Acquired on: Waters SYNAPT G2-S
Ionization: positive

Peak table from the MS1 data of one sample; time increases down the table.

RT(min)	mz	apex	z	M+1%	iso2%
1.21	212.091	1.1e3	-	-	-
1.21	254.102	1.1e3	-	-	-
1.21	253.062	9.6e2	-	-	-
1.21	228.100	8.4e2	-	-	-
1.21	227.102	7.5e2	-	-	-
1.21	289.033	7.3e2	-	-	-
1.21	366.057	6.5e2	-	-	-
1.21	251.063	6.5e2	-	-	-
1.21	350.084	6.3e2	-	-	-
1.21	471.082	5.5e2	-	-	-
1.23	172.040	1.5e3	-	-	-
1.23	181.108	1.3e3	-	-	-
1.23	355.172	9.3e2	-	-	-
1.23	371.145	8.6e2	-	-	-
1.23	319.035	6.2e2	-	-	-
1.23	273.060	6.1e2	-	-	-
1.23	355.078	5.6e2	-	-	-
1.23	256.117	5.0e2	-	-	-
1.23	250.107	4.8e2	-	-	-
1.25	329.192	2.1e3	-	-	-
1.25	427.171	1.2e3	-	-	-
1.25	304.060	1.2e3	-	-	-
1.25	228.123	1.0e3	-	-	-
1.25	373.124	1.0e3	-	-	-
1.25	374.125	9.3e2	-	-	-
1.25	333.123	9.2e2	-	-	-
1.25	381.128	7.4e2	-	-	-
1.25	205.098	6.4e2	-	-	-
1.25	472.101	6.3e2	-	-	-
1.27	156.084	9.4e2	-	-	-
1.27	295.152	9.3e2	-	-	-
1.27	449.101	9.0e2	-	-	-
1.27	365.156	8.2e2	-	-	-
1.27	306.093	7.3e2	-	-	-
1.27	203.081	6.6e2	-	-	-
1.27	200.092	6.6e2	-	-	-
1.27	455.166	5.5e2	-	-	-
1.27	311.126	5.4e2	-	-	-
1.27	220.097	4.8e2	-	-	-
1.27	288.160	4.8e2	-	-	-
1.28	120.056	2.4e3	-	-	-
1.28	367.078	1.9e3	-	-	-
1.28	351.104	1.6e3	-	-	-
1.28	325.089	1.5e3	-	-	-
1.28	123.077	1.0e3	-	-	-
1.28	417.133	7.8e2	-	-	-
1.28	249.110	5.8e2	-	-	-
1.28	293.152	5.7e2	-	-	-
1.28	383.130	5.6e2	-	-	-
1.28	187.123	4.8e2	-	-	-
1.30	134.071	2.0e3	-	-	-
1.30	355.099	1.9e3	-	-	-
1.30	284.110	1.7e3	-	-	-
1.30	309.110	7.9e2	-	-	-
1.30	397.088	6.9e2	-	-	-
1.30	190.134	6.8e2	-	-	-
1.30	359.167	5.4e2	-	-	-
1.30	399.105	5.3e2	-	-	-
1.30	325.123	4.9e2	-	-	-
1.32	251.150	2.2e3	-	-	-
1.32	335.100	1.8e3	-	-	-
1.32	198.125	1.4e3	-	-	-
1.32	243.065	1.2e3	-	-	-
1.32	198.076	6.4e2	-	-	-
1.32	279.158	4.8e2	-	-	-
1.33	226.069	1.2e3	-	-	-
1.33	300.084	9.5e2	-	-	-
1.33	272.092	9.2e2	-	-	-
1.33	273.095	8.2e2	-	-	-
1.33	389.120	6.6e2	-	-	-
1.33	291.119	4.8e2	-	-	-
1.35	267.077	1.8e3	-	-	-
1.35	283.051	1.7e3	-	-	-
1.35	411.198	8.2e2	-	-	-
1.35	214.107	7.7e2	-	-	-
1.35	172.133	5.8e2	-	-	-
1.35	222.096	5.1e2	-	-	-
1.38	242.102	1.2e3	-	-	-
1.38	286.050	7.0e2	-	-	-
1.38	275.125	6.2e2	-	-	-
1.38	145.076	6.1e2	-	-	-
1.40	331.079	8.0e2	-	-	-
1.40	375.141	5.5e2	-	-	-
1.40	158.094	5.1e2	-	-	-
1.41	374.120	1.9e3	-	-	-
1.41	111.044	1.4e3	-	-	-
1.41	155.118	1.3e3	-	-	-
1.41	248.102	1.2e3	-	-	-
1.41	299.952	1.1e3	-	-	-
1.41	270.095	9.9e2	-	-	-
1.41	268.094	9.3e2	-	-	-
1.41	303.119	8.3e2	-	-	-
1.41	358.147	8.0e2	-	-	-
1.41	150.066	7.9e2	-	-	-
1.41	246.112	7.1e2	-	-	-
1.41	439.099	5.0e2	-	-	-
1.43	170.093	2.2e3	-	-	-
1.43	455.072	1.2e3	-	-	-
1.43	273.093	9.1e2	-	-	-
1.43	279.094	7.9e2	-	-	-
1.43	194.129	7.9e2	-	-	-
1.43	190.107	7.8e2	-	-	-
1.43	373.182	7.8e2	-	-	-
1.43	320.128	7.5e2	-	-	-
1.43	557.066	6.6e2	-	-	-
1.43	284.092	6.0e2	-	-	-
1.43	356.102	5.8e2	-	-	-
1.43	128.082	5.7e2	-	-	-
1.43	216.122	5.3e2	-	-	-
1.43	286.108	4.9e2	-	-	-
1.43	168.078	4.8e2	-	-	-
1.45	270.077	1.6e3	-	-	-
1.45	230.092	1.6e3	-	-	-
1.45	293.136	1.2e3	-	-	-
1.45	280.095	1.2e3	-	-	-
1.45	195.076	1.1e3	-	-	-
1.45	397.146	1.1e3	-	-	-
1.45	123.079	1.1e3	-	-	-
1.45	310.146	9.2e2	-	-	-
1.45	138.092	8.8e2	-	-	-
1.45	308.085	8.6e2	-	-	-
1.45	283.978	8.2e2	-	-	-
1.45	216.102	8.2e2	-	-	-
1.45	208.133	8.1e2	-	-	-
1.45	221.091	7.7e2	-	-	-
1.45	260.125	7.3e2	-	-	-
1.45	309.142	6.9e2	-	-	-
1.45	284.149	6.2e2	-	-	-
1.45	354.986	5.8e2	-	-	-
1.45	423.197	5.7e2	-	-	-
1.45	289.060	5.5e2	-	-	-
1.45	161.071	5.4e2	-	-	-
1.45	186.149	5.3e2	-	-	-
1.45	303.142	5.3e2	-	-	-
1.45	322.105	5.0e2	-	-	-
1.47	200.107	1.8e3	-	-	-
1.47	246.023	1.6e3	-	-	-
1.47	413.119	1.4e3	-	-	-
1.47	239.103	1.3e3	-	-	-
1.47	282.112	1.3e3	-	-	-
1.47	138.055	1.3e3	-	-	-
1.47	417.118	1.3e3	-	-	-
1.47	301.125	1.1e3	-	-	-
1.47	137.059	9.6e2	-	-	-
1.47	299.160	9.3e2	-	-	-
1.47	211.144	8.9e2	-	-	-
1.47	216.063	8.8e2	-	-	-
1.47	308.128	8.7e2	-	-	-
1.47	158.118	8.6e2	-	-	-
1.47	280.152	8.3e2	-	-	-
1.47	178.097	8.0e2	-	-	-
1.47	186.124	7.4e2	-	-	-
1.47	192.088	7.0e2	-	-	-
1.47	370.959	6.2e2	-	-	-
1.47	373.241	6.2e2	-	-	-
1.47	364.127	6.1e2	-	-	-
1.47	145.084	5.9e2	-	-	-
1.47	230.103	5.8e2	-	-	-
1.47	352.080	5.8e2	-	-	-
1.47	135.055	5.6e2	-	-	-
1.47	163.112	5.5e2	-	-	-
1.47	439.172	5.4e2	-	-	-
1.47	247.137	5.4e2	-	-	-
1.47	268.153	5.2e2	-	-	-
1.47	317.155	5.2e2	-	-	-
1.47	321.168	5.2e2	-	-	-
1.47	336.104	4.8e2	-	-	-
1.48	248.149	1.6e3	-	-	-
1.48	212.165	1.5e3	-	-	-
1.48	166.086	1.4e3	-	-	-
1.48	197.103	1.3e3	-	-	-
1.48	248.126	1.3e3	-	-	-
1.48	519.112	1.2e3	-	-	-
1.48	268.299	1.0e3	-	-	-
1.48	253.154	1.0e3	-	-	-
1.48	301.212	1.0e3	-	-	-
1.48	211.108	1.0e3	-	-	-
1.48	283.123	9.3e2	-	-	-
1.48	229.119	9.3e2	-	-	-
1.48	290.115	8.9e2	-	-	-
1.48	249.069	8.9e2	-	-	-
1.48	185.100	8.9e2	-	-	-
1.48	219.115	8.5e2	-	-	-
1.48	309.147	8.5e2	-	-	-
1.48	159.008	7.9e2	-	-	-
1.48	151.076	7.8e2	-	-	-
1.48	198.111	6.8e2	-	-	-
1.48	298.147	6.8e2	-	-	-
1.48	317.215	6.8e2	-	-	-
1.48	237.148	6.5e2	-	-	-
1.48	240.158	6.3e2	-	-	-
1.48	613.180	6.2e2	-	-	-
1.48	167.071	5.9e2	-	-	-
1.48	109.101	5.8e2	-	-	-
1.48	198.125	5.7e2	-	-	-
1.48	388.393	5.6e2	-	-	-
1.48	221.129	5.3e2	-	-	-
1.48	322.127	5.3e2	-	-	-
1.48	148.076	5.1e2	-	-	-
1.48	269.081	5.1e2	-	-	-
1.48	210.149	5.0e2	-	-	-
1.48	206.081	5.0e2	-	-	-
1.48	229.064	4.9e2	-	-	-
1.48	251.139	4.8e2	-	-	-
1.50	230.138	2.4e3	-	-	-
1.50	287.146	1.7e3	-	-	-
1.50	284.331	1.3e3	1	26	-
1.50	173.093	1.3e3	-	-	-
1.50	226.144	1.1e3	-	-	-
1.50	233.092	1.0e3	-	-	-
1.50	759.222	9.3e2	-	-	-
1.50	163.075	9.1e2	-	-	-
1.50	186.089	8.5e2	-	-	-
1.50	242.139	7.6e2	-	-	-
1.50	305.303	7.6e2	-	-	-
1.50	178.123	7.0e2	-	-	-
1.50	487.505	6.6e2	-	-	-
1.50	286.103	6.6e2	-	-	-
1.50	427.167	6.5e2	-	-	-
1.50	200.128	6.2e2	-	-	-
1.50	191.107	5.7e2	-	-	-
1.50	247.107	5.7e2	-	-	-
1.50	225.125	5.0e2	-	-	-
1.50	147.045	5.0e2	-	-	-
1.50	236.092	4.9e2	-	-	-
1.52	458.471	2.7e3	-	-	-
1.52	257.113	2.7e3	1	23	-
1.52	122.024	1.9e3	-	-	-
1.52	188.073	1.7e3	-	-	-
1.52	210.076	1.4e3	-	-	-
1.52	119.035	1.2e3	-	-	-
1.52	204.123	1.0e3	-	-	-
1.52	207.114	8.3e2	-	-	-
1.52	174.092	8.0e2	-	-	-
1.52	195.101	7.9e2	-	-	-
1.52	445.113	7.2e2	-	-	-
1.52	255.076	6.7e2	-	-	-
1.52	124.039	6.6e2	-	-	-
1.52	213.124	6.1e2	-	-	-
1.52	181.086	6.1e2	-	-	-
1.52	254.139	5.6e2	-	-	-
1.52	240.086	5.6e2	-	-	-
1.52	112.039	5.6e2	-	-	-
1.52	208.170	5.2e2	-	-	-
1.52	215.103	5.1e2	-	-	-
1.52	172.097	5.0e2	-	-	-
1.53	132.102	1.7e3	-	-	-
1.53	244.118	1.5e3	-	-	-
1.53	251.102	1.0e3	-	-	-
1.53	122.047	8.5e2	-	-	-
1.53	536.163	7.4e2	-	-	-
1.53	283.074	7.3e2	-	-	-
1.53	133.102	7.1e2	-	-	-
1.53	154.061	6.7e2	-	-	-
1.53	229.155	6.3e2	-	-	-
1.53	205.133	5.5e2	-	-	-
1.53	238.146	5.5e2	-	-	-
1.53	143.072	5.4e2	-	-	-
1.53	140.034	5.1e2	-	-	-
1.53	226.181	5.0e2	-	-	-
1.53	121.076	4.8e2	-	-	-
1.55	514.534	2.7e3	-	-	-
1.55	190.086	2.6e3	-	-	-
1.55	210.185	2.4e3	-	-	-
1.55	137.107	2.1e3	1	18	-
1.55	486.502	1.7e3	-	-	-
1.55	133.044	1.7e3	-	-	-
1.55	240.268	1.5e3	1	19	-
1.55	220.135	6.5e2	-	-	-
1.55	148.112	6.0e2	-	-	-
1.55	208.108	5.2e2	-	-	-
1.55	127.087	5.1e2	-	-	-
1.57	147.092	1.5e3	-	-	-
1.57	200.165	9.0e2	-	-	-
1.57	436.158	6.5e2	-	-	-
1.57	146.117	5.9e2	-	-	-
1.57	191.119	5.8e2	-	-	-
1.57	109.076	5.6e2	-	-	-
1.57	761.218	5.4e2	-	-	-
1.57	273.090	4.8e2	-	-	-
1.59	143.082	1.1e3	-	-	-
1.59	687.200	7.1e2	-	-	-
1.59	834.239	6.8e2	-	-	-
1.59	189.127	5.4e2	-	-	-
1.60	170.118	9.7e2	-	-	-
1.60	106.029	9.1e2	-	-	-
1.62	163.123	2.1e3	-	-	-
1.65	246.048	5.3e2	-	-	-
1.68	186.060	6.3e2	-	-	-
1.72	210.087	5.2e2	-	-	-
1.73	169.134	2.5e3	-	-	-
1.73	164.107	6.2e2	-	-	-
1.75	149.071	1.6e3	-	-	-
1.75	193.134	1.0e3	-	-	-
1.75	126.091	8.2e2	-	-	-
1.75	119.061	5.7e2	-	-	-
1.77	136.048	1.4e3	-	-	-
1.77	159.092	7.0e2	-	-	-
1.79	184.133	9.3e2	-	-	-
1.79	297.123	6.3e2	-	-	-
1.80	181.134	1.5e3	-	-	-
1.80	313.071	5.7e2	-	-	-
1.82	152.022	8.5e2	-	-	-
1.82	121.076	7.4e2	-	-	-
1.82	834.235	6.9e2	-	-	-
1.82	208.066	6.0e2	-	-	-
1.82	293.030	4.8e2	-	-	-
1.84	139.123	9.4e2	-	-	-
1.84	224.017	5.8e2	-	-	-
1.85	152.107	1.8e3	1	14	-
1.85	180.150	1.1e3	-	-	-
1.87	289.047	9.6e2	-	-	-
1.87	212.034	7.2e2	-	-	-
1.89	124.076	1.4e3	-	-	-
1.92	206.046	2.0e3	-	-	-
1.92	662.126	4.9e2	-	-	-
1.93	188.074	1.8e3	1	15	-
1.93	520.339	1.4e3	1	18	-
1.93	154.098	1.3e3	-	-	-
1.93	115.063	7.9e2	-	-	-
1.93	141.102	5.9e2	-	-	-
1.95	245.095	1.0e3	-	-	-
1.95	213.124	6.0e2	-	-	-
1.97	479.070	1.5e3	-	-	-
1.97	137.064	7.1e2	-	-	-
1.99	331.071	9.8e2	-	-	-
1.99	496.338	8.3e2	1	41	-
2.02	495.044	1.4e3	-	-	-
2.02	128.107	8.9e2	-	-	-
2.04	115.087	7.2e2	-	-	-
2.05	463.095	5.7e2	-	-	-
2.07	167.118	1.7e3	-	-	-
2.07	269.078	6.9e2	-	-	-
2.07	100.112	6.5e2	-	-	-
2.09	760.216	1.2e3	-	-	-
2.09	371.167	9.2e2	-	-	-
2.09	199.180	8.6e2	-	-	-
2.09	126.078	8.4e2	-	-	-
2.09	123.092	8.1e2	-	-	-
2.09	309.049	6.4e2	-	-	-
2.09	151.112	5.1e2	-	-	-
2.11	128.082	1.2e3	-	-	-
2.11	280.091	1.2e3	-	-	-
2.11	252.121	1.0e3	-	-	-
2.11	293.075	9.7e2	-	-	-
2.11	138.091	9.6e2	-	-	-
2.11	216.102	8.7e2	-	-	-
2.11	296.064	7.3e2	-	-	-
2.11	242.113	7.2e2	-	-	-
2.11	122.060	6.9e2	-	-	-
2.11	550.627	6.7e2	-	-	-
2.11	439.099	6.6e2	-	-	-
2.11	210.089	6.5e2	-	-	-
2.11	127.070	6.4e2	-	-	-
2.11	140.053	6.4e2	-	-	-
2.11	301.124	5.9e2	-	-	-
2.11	299.161	5.1e2	-	-	-
2.12	135.092	2.2e3	1	14	-
2.12	301.212	1.8e3	-	-	-
2.12	320.096	1.5e3	-	-	-
2.12	397.070	1.3e3	-	-	-
2.12	154.072	1.3e3	-	-	-
2.12	515.207	1.2e3	-	-	-
2.12	255.074	1.2e3	-	-	-
2.12	374.253	1.1e3	-	-	-
2.12	212.091	1.0e3	-	-	-
2.12	464.097	9.4e2	-	-	-
2.12	107.049	9.1e2	-	-	-
2.12	536.164	9.0e2	-	-	-
2.12	224.029	8.7e2	-	-	-
2.12	445.112	8.5e2	-	-	-
2.12	163.042	7.9e2	-	-	-
2.12	278.137	7.3e2	-	-	-
2.12	218.012	7.3e2	-	-	-
2.12	135.030	6.8e2	-	-	-
2.12	145.134	6.8e2	-	-	-
2.12	365.102	6.2e2	-	-	-
2.12	221.128	6.2e2	-	-	-
2.12	238.144	5.9e2	-	-	-
2.12	537.164	5.8e2	-	-	-
2.12	161.071	5.6e2	-	-	-
2.12	227.085	5.5e2	-	-	-
2.12	211.145	5.5e2	-	-	-
2.12	312.129	5.2e2	-	-	-
2.12	151.075	5.2e2	-	-	-
2.12	409.181	5.0e2	-	-	-
2.12	180.138	5.0e2	-	-	-
2.12	404.110	4.8e2	-	-	-
2.14	313.032	2.6e3	1	17	-
2.14	336.070	2.4e3	-	-	-
2.14	252.159	1.5e3	-	-	-
2.14	123.044	1.4e3	-	-	-
2.14	372.237	1.4e3	-	-	-
2.14	182.081	1.3e3	-	-	-
2.14	270.094	1.2e3	-	-	-
2.14	218.139	1.2e3	-	-	-
2.14	130.086	9.9e2	-	-	-
2.14	244.155	7.3e2	-	-	-
2.14	211.108	7.0e2	-	-	-
2.14	240.003	7.0e2	-	-	-
